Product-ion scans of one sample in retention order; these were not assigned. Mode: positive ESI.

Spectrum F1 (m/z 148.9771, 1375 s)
58.9855 / 16 | 65.0394 / 29 | 96.9955 / 23 | 105.0344 / 27 | 121.0289 / 100 | 121.0373 / 19

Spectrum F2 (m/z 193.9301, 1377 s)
111.0026 / 5 | 131.9743 / 6 | 135.0442 / 29 | 149.0599 / 8 | 170.9144 / 17 | 188.9246 / 100 | 193.9298 / 33

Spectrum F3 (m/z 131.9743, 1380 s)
62.9300 / 8 | 72.9380 / 8 | 88.0049 / 20 | 90.9039 / 100 | 97.0100 / 44 | 98.0078 / 14 | 99.0039 / 9 | 108.9141 / 16 | 113.9641 / 8 | 115.9644 / 11 | 121.9661 / 14 | 122.0196 / 19 | 126.9247 / 19 | 131.9745 / 8

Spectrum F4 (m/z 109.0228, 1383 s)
67.0552 / 10 | 67.9358 / 49 | 81.0706 / 4 | 86.0070 / 100 | 95.0122 / 41 | 103.9566 / 4

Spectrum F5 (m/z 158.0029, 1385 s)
57.0709 / 4 | 88.0762 / 4 | 97.0081 / 36 | 102.0917 / 8 | 106.9926 / 16 | 125.0027 / 100 | 129.9791 / 5 | 147.9895 / 6 | 152.9456 / 3

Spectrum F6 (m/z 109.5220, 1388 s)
77.9993 / 3 | 86.0070 / 4 | 87.0047 / 100 | 96.0098 / 33

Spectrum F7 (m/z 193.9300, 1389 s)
58.0659 / 8 | 75.9041 / 5 | 75.9259 / 5 | 92.0892 / 5 | 113.9639 / 8 | 131.9749 / 8 | 135.0441 / 29 | 149.0600 / 9 | 170.9142 / 15 | 188.9244 / 100 | 193.9301 / 34

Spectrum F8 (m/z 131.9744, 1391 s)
62.9300 / 10 | 72.9380 / 10 | 88.0048 / 31 | 90.9039 / 100 | 90.9484 / 10 | 97.0101 / 62 | 98.0079 / 20 | 106.0152 / 12 | 108.9142 / 14 | 113.9640 / 9 | 115.9641 / 12 | 122.0194 / 17 | 126.9244 / 18 | 131.9746 / 10

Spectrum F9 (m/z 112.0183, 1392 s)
70.9426 / 98 | 88.0047 / 4 | 88.9530 / 100 | 89.0025 / 35 | 97.0101 / 5 | 98.0077 / 77 | 106.9634 / 67 | 107.0130 / 8

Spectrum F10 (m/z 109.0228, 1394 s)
67.0551 / 6 | 67.9357 / 43 | 81.0706 / 4 | 84.0036 / 3 | 86.0070 / 100 | 95.0121 / 34 | 103.9563 / 4

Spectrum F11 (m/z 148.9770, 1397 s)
58.9617 / 23 | 75.9061 / 23 | 88.9698 / 40 | 105.0340 / 30 | 107.0865 / 26 | 111.0276 / 21 | 121.0288 / 100 | 121.0402 / 22 | 121.1482 / 23 | 121.9665 / 39 | 126.9094 / 23

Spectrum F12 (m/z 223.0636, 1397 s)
75.9056 / 36 | 111.1256 / 30 | 149.0235 / 39 | 193.0519 / 30 | 223.0638 / 100

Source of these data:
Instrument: Q Exactive
Study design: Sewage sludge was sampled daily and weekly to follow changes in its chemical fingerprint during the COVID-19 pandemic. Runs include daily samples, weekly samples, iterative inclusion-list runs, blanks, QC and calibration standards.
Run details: method: iterative inclusion list acquisition; run type: blank
Title: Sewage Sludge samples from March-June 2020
